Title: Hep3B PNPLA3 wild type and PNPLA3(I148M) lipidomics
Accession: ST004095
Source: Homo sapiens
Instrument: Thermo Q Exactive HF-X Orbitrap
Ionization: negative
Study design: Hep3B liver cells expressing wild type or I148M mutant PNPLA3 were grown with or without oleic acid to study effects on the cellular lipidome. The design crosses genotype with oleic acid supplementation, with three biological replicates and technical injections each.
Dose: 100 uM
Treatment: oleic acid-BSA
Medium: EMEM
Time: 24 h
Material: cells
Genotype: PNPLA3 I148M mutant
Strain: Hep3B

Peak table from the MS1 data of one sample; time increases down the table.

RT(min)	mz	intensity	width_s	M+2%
12.47	467.4469	1.8e5	38	-
12.47	946.5821	1.6e5	4	-
12.48	1509.1582	2.5e5	4	-
12.48	481.4627	1.2e5	33	-
12.50	908.5199	3.1e5	4	-
12.50	1535.1734	3.0e5	5	-
12.50	1606.1251	3.0e5	3	-
12.50	778.9657	3.0e5	5	-
12.51	778.1756	2.8e5	5	-
12.52	784.9295	2.9e5	4	-
12.55	940.5503	2.6e5	9	-
12.57	807.5417	3.0e5	9	-
12.57	796.5488	2.7e5	10	-
12.57	807.6305	2.2e5	6	-
12.60	1564.2722	3.1e5	9	-
12.60	918.5547	2.9e5	10	-
12.63	744.5222	2.5e5	7	-
12.65	886.6103	2.5e5	4	-
12.67	207.8986	2.9e5	15	-
12.68	961.5525	3.1e5	12	-
12.68	914.5529	2.5e5	12	-
12.70	937.6096	3.0e5	7	-
12.71	582.5293	3.2e5	5	-
12.73	302.8297	2.5e5	23	-
12.74	838.6270	3.3e5	14	-
12.74	847.5829	3.3e5	10	-
12.74	944.5742	2.6e5	10	-
12.74	822.5627	2.5e5	11	-
12.75	1685.1732	3.5e5	9	-
12.75	830.7905	2.7e5	7	-
12.78	585.5295	3.4e5	4	-
12.78	212.9788	2.7e5	8	-
12.80	888.5760	3.2e5	6	-
12.81	716.1779	2.9e5	8	-
12.81	792.5797	2.1e5	3	-
12.83	846.4810	3.0e5	4	-
12.83	806.5388	2.3e5	7	-
12.84	311.1685	1.6e5	4	-
12.85	1030.8759	2.9e5	8	-
12.87	1596.1195	2.4e5	8	-
